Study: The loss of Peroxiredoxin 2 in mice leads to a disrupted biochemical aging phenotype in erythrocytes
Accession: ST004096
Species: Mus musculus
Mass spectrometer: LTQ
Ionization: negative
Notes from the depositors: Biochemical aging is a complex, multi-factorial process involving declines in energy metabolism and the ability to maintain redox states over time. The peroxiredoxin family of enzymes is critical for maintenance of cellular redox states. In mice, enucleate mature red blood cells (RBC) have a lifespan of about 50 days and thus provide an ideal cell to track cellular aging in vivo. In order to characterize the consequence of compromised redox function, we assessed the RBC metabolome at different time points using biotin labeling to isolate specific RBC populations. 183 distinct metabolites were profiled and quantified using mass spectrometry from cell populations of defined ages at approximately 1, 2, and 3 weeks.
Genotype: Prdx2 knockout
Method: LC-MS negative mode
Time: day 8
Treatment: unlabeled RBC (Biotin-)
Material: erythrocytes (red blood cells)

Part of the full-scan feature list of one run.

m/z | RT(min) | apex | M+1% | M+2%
818.3 | 4.99 | 5.4e3 | - | -
404.6 | 4.99 | 2.4e3 | - | -
632.1 | 5.00 | 2.1e3 | - | -
406.1 | 5.00 | 1.8e3 | - | -
449.2 | 5.00 | 7.9e3 | - | -
329.0 | 5.00 | 4.9e3 | - | -
327.3 | 5.00 | 4.8e3 | - | -
653.1 | 5.00 | 3.5e3 | - | -
400.3 | 5.00 | 3.2e3 | - | -
397.4 | 5.00 | 3.0e3 | - | -
389.2 | 5.00 | 2.8e3 | - | -
802.4 | 5.00 | 2.7e3 | - | -
322.3 | 5.00 | 2.1e3 | - | -
366.6 | 5.00 | 2.0e3 | - | -
868.2 | 5.00 | 1.6e3 | - | -
659.3 | 5.00 | 1.5e3 | - | -
719.5 | 5.00 | 1.4e3 | - | -
718.2 | 5.00 | 1.4e3 | - | -
265.3 | 5.01 | 4.9e3 | - | -
338.5 | 5.01 | 4.5e3 | - | -
372.6 | 5.01 | 4.4e3 | - | -
249.1 | 5.01 | 2.5e3 | - | -
288.8 | 5.01 | 2.1e3 | - | -
423.3 | 5.01 | 1.8e3 | - | -
526.1 | 5.01 | 1.5e3 | - | -
346.2 | 5.01 | 1.4e3 | - | -
548.2 | 5.01 | 1.4e3 | - | -
266.4 | 5.02 | 9.9e3 | - | -
226.2 | 5.02 | 3.7e3 | - | -
364.4 | 5.02 | 3.3e3 | - | -
833.1 | 5.02 | 1.9e3 | - | -
325.2 | 5.02 | 6.6e3 | - | -
372.1 | 5.02 | 5.0e3 | - | -
385.2 | 5.02 | 3.1e3 | - | -
248.1 | 5.02 | 2.3e3 | - | -
680.0 | 5.02 | 1.6e3 | - | -
351.0 | 5.03 | 2.7e3 | - | -
420.8 | 5.03 | 1.8e3 | - | -
520.0 | 5.03 | 1.5e3 | - | -
435.5 | 5.03 | 1.4e3 | - | -
490.6 | 5.04 | 3.0e3 | - | -
406.6 | 5.04 | 2.8e3 | - | -
220.3 | 5.04 | 2.3e3 | - | -
350.5 | 5.04 | 2.2e3 | - | -
700.4 | 5.04 | 2.0e3 | - | -
458.9 | 5.04 | 1.8e3 | - | -
498.4 | 5.04 | 1.6e3 | - | -
432.2 | 5.04 | 1.5e3 | - | -
314.8 | 5.05 | 3.8e3 | - | -
441.1 | 5.05 | 2.5e3 | - | -
648.2 | 5.05 | 2.0e3 | - | -
524.4 | 5.05 | 1.9e3 | - | -
598.4 | 5.05 | 1.8e3 | 56 | -
460.2 | 5.05 | 1.7e3 | - | -
407.4 | 5.05 | 1.3e4 | 25 | 20
344.1 | 5.05 | 3.6e3 | - | -
261.1 | 5.05 | 3.6e3 | - | -
758.2 | 5.05 | 3.1e3 | 62 | -
684.3 | 5.05 | 2.2e3 | - | -
576.3 | 5.05 | 2.0e3 | - | -
470.4 | 5.05 | 1.8e3 | - | -
443.1 | 5.05 | 1.8e3 | - | -
447.2 | 5.06 | 1.5e4 | 28 | -
371.2 | 5.06 | 1.8e3 | - | -
510.3 | 5.06 | 1.7e3 | - | -
577.3 | 5.06 | 1.4e3 | - | -
292.0 | 5.07 | 1.3e4 | - | -
387.2 | 5.07 | 6.7e3 | - | -
414.0 | 5.07 | 5.3e3 | - | -
511.4 | 5.07 | 3.4e3 | - | -
384.5 | 5.07 | 3.2e3 | - | -
428.5 | 5.07 | 3.0e3 | - | -
391.0 | 5.07 | 2.9e3 | - | -
386.5 | 5.07 | 2.3e3 | - | -
464.3 | 5.07 | 2.1e3 | - | -
276.1 | 5.07 | 1.9e3 | - | -
860.7 | 5.07 | 1.8e3 | - | -
538.4 | 5.07 | 1.6e3 | - | -
793.2 | 5.07 | 1.4e3 | - | -
735.2 | 5.07 | 1.4e3 | - | -
449.2 | 5.08 | 5.7e3 | - | -
328.6 | 5.08 | 4.8e3 | - | -
402.0 | 5.08 | 2.5e3 | - | -
451.3 | 5.08 | 2.1e3 | - | -
404.3 | 5.08 | 2.1e3 | - | -
811.1 | 5.08 | 1.7e3 | - | -
389.3 | 5.08 | 1.7e3 | - | -
455.0 | 5.08 | 1.4e3 | - | -
831.6 | 5.08 | 5.8e3 | - | -
414.8 | 5.08 | 3.0e3 | - | -
597.4 | 5.08 | 2.1e3 | - | -
497.4 | 5.08 | 1.9e3 | - | -
379.6 | 5.08 | 1.7e3 | - | -
506.1 | 5.08 | 1.7e3 | - | -
266.4 | 5.09 | 1.1e4 | - | -
105.9 | 5.09 | 9.7e3 | - | -
144.3 | 5.09 | 8.0e3 | - | -
321.4 | 5.09 | 2.4e3 | - | -
362.1 | 5.09 | 1.9e3 | - | -
714.2 | 5.09 | 1.7e3 | - | -
